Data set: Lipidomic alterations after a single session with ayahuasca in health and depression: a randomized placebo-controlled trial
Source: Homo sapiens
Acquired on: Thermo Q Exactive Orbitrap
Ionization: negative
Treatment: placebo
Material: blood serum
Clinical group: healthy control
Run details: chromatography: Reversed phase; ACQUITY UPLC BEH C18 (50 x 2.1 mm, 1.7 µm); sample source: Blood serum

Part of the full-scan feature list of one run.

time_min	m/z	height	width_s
12.94	525.2476	1.7e5	12
12.96	307.0956	3.9e5	82
12.96	341.1372	3.3e5	102
12.96	335.1268	3.1e5	83
12.96	311.1269	3.0e5	92
12.96	145.0870	2.1e5	11
12.96	200.9048	2.0e5	13
12.96	491.2459	1.8e5	3
12.96	413.1944	1.8e5	6
12.96	366.1406	1.8e5	6
12.96	149.0608	1.7e5	8
12.96	391.1530	1.6e5	7
12.96	459.3272	1.5e5	7
12.97	363.1218	2.4e5	10
12.97	425.1951	1.7e5	14
12.97	407.1480	1.7e5	10
12.98	206.9746	3.2e5	19
12.98	155.9111	2.0e5	11
12.98	453.2265	1.8e5	10
12.98	369.1685	1.8e5	12
12.98	126.0925	1.6e5	12
12.98	245.1758	1.4e5	8
12.98	275.1139	1.2e5	7
12.99	309.1112	3.6e5	38
12.99	108.9965	3.3e5	53
12.99	230.9148	2.6e5	13
12.99	492.2454	2.1e5	14
12.99	425.1589	1.7e5	6
12.99	363.1579	1.7e5	10
12.99	180.0668	1.5e5	6
13.00	383.1437	3.2e5	106
13.00	381.1686	3.2e5	37
13.00	146.8667	2.8e5	17
13.00	509.2523	2.5e5	27
13.00	255.1606	1.8e5	14
13.00	377.1733	1.7e5	8
13.00	293.1162	1.7e5	20
13.02	355.1117	2.2e5	10
13.02	395.1477	1.9e5	21
13.02	261.0982	1.5e5	10
13.02	457.2808	1.4e5	5
13.03	423.1795	3.1e5	28
13.03	339.1216	2.0e5	16
13.03	357.2283	1.9e5	5
13.03	323.0905	1.8e5	17
13.03	122.0329	1.7e5	10
13.04	353.1735	2.6e5	84
13.04	259.0824	2.5e5	27
13.04	329.1523	2.5e5	7
13.04	325.1423	2.5e5	64
13.04	436.1825	2.3e5	33
13.04	253.0849	2.3e5	41
13.04	247.1187	2.1e5	8
13.04	214.1088	1.8e5	8
13.04	201.1497	1.6e5	7
13.04	356.1716	1.6e5	12
13.04	333.1922	1.5e5	6
13.04	411.2156	1.4e5	7
13.05	171.8887	4.6e5	18
13.05	591.2800	4.5e5	21
13.05	222.9521	4.1e5	36
13.05	173.8857	3.7e5	15
13.05	451.2107	3.5e5	109
13.05	144.8697	3.0e5	13
13.05	187.0613	2.7e5	65
13.05	335.2359	2.3e5	18
13.05	135.0452	2.2e5	8
13.05	465.2261	1.8e5	6
13.06	351.1217	3.6e5	28
13.06	381.1323	2.2e5	16
13.06	286.9692	1.9e5	19
13.06	412.9805	1.8e5	12
13.06	495.4421	1.6e5	4
13.06	445.2078	1.4e5	11
13.08	351.1579	2.3e5	27
13.08	311.2594	1.7e5	9
13.08	152.9366	1.4e5	4
13.09	277.9364	2.4e5	37
13.09	323.2210	1.6e5	7
13.09	137.0608	1.5e5	6
13.09	381.2049	1.5e5	4
13.10	243.0875	3.2e5	94
13.10	366.2700	2.3e5	5
13.10	159.9756	1.8e5	19
13.10	182.9886	1.7e5	10
13.11	515.3000	4.6e5	17
13.11	116.9286	3.6e5	28
13.11	489.2480	3.3e5	25
13.11	130.9922	2.9e5	21
13.11	593.2772	2.5e5	18
13.11	445.2579	2.5e5	6
13.11	317.1244	2.0e5	12
13.11	196.9515	1.9e5	9
13.11	125.0972	1.8e5	10
13.11	257.0519	1.7e5	4
13.12	334.9175	3.1e5	19
13.12	255.0878	2.6e5	24
13.12	286.0032	2.2e5	28
13.12	385.1874	1.8e5	14
13.12	352.9449	1.5e5	11
13.14	425.0535	2.5e5	29
13.14	131.0350	1.6e5	4
13.14	280.0402	1.6e5	4
13.14	343.1400	1.6e5	9
13.15	354.0139	3.2e5	27
13.15	283.1188	1.9e5	9
13.15	592.2814	1.8e5	12
13.16	323.0213	3.9e5	22
13.16	491.2463	1.9e5	11
13.17	359.9395	3.6e5	21
13.17	253.1437	2.0e5	6
13.17	408.1891	2.0e5	12
13.17	509.3530	1.9e5	6
13.17	325.2010	1.8e5	3
13.17	417.2495	1.7e5	6
13.18	225.9947	2.9e5	17
13.18	333.1919	1.9e5	6
13.20	194.9887	2.9e5	15
13.20	416.9203	2.5e5	13
13.20	294.1796	2.2e5	6
13.20	403.2340	2.1e5	5
13.20	413.2196	1.9e5	13
13.20	345.2286	1.9e5	7
13.20	216.9883	1.4e5	5
13.21	204.9938	4.4e5	21
13.21	364.9789	2.7e5	10
13.21	670.5737	2.5e5	4
13.21	203.0927	2.4e5	45
13.21	496.9269	2.1e5	6
13.21	687.5719	2.0e5	5
13.21	299.1136	1.9e5	14
13.21	591.3192	1.7e5	6
13.21	240.0589	1.5e5	8
13.22	390.0008	4.6e5	11
13.22	338.9373	3.5e5	12
13.22	431.0300	2.7e5	13
13.22	357.2283	2.0e5	4
13.22	229.0717	1.8e5	19
13.22	253.1075	1.8e5	4
13.22	461.2761	1.8e5	9
13.22	131.0714	1.7e5	12
13.23	198.9756	4.0e5	18
13.23	332.9203	4.0e5	19
13.23	258.9843	3.7e5	28
13.23	282.9757	3.1e5	7
13.23	709.0212	3.0e5	8
13.23	250.9816	2.5e5	13
13.23	146.0248	2.1e5	4
13.23	141.0533	2.0e5	13
13.23	269.0642	1.6e5	5
13.23	180.0666	1.6e5	8
13.24	239.0537	4.6e5	12
13.24	615.3241	4.0e5	16
13.24	309.0320	3.3e5	32
13.24	146.0540	2.5e5	13
13.24	225.0380	2.5e5	9
13.24	216.9882	2.4e5	6
13.24	145.0870	2.4e5	10
13.24	473.2391	2.3e5	8
13.24	117.0558	2.3e5	42
13.24	257.0519	2.1e5	3
13.24	937.8976	1.9e5	11
13.24	341.1091	1.7e5	6
13.26	468.3084	3.5e5	24
13.26	551.0325	2.9e5	10
13.26	141.0611	2.8e5	22
13.26	307.9979	2.7e5	13
13.26	547.9901	2.6e5	15
13.26	260.9816	2.2e5	12
13.26	141.0245	2.2e5	18
13.26	551.3439	2.1e5	5
13.26	150.0018	2.0e5	13
13.26	416.9747	2.0e5	8
13.26	148.9701	1.6e5	4
13.27	441.9425	4.2e5	11
13.27	602.9737	3.4e5	14
13.27	365.9562	3.0e5	9
13.27	522.9682	3.0e5	8
13.27	546.0191	2.9e5	17
13.27	519.0314	2.7e5	15
13.27	241.0567	2.5e5	14
13.27	203.0094	2.3e5	16
13.27	418.9686	2.3e5	5
13.27	832.5476	2.2e5	3
13.27	376.9539	2.1e5	4
13.27	250.9172	2.0e5	6
13.27	255.0490	2.0e5	7
13.27	159.1026	2.0e5	13
13.27	168.0235	1.3e5	6
13.28	209.0672	4.0e5	24
13.28	444.9847	3.8e5	15
13.28	101.0608	2.1e5	21
13.28	220.9810	2.1e5	24
13.28	135.0452	2.0e5	8
13.28	824.5420	1.9e5	4
13.28	511.3305	1.8e5	6
13.29	414.9233	3.6e5	16
13.29	129.9758	3.5e5	14
13.29	543.2837	2.7e5	14
13.29	319.0338	2.7e5	15
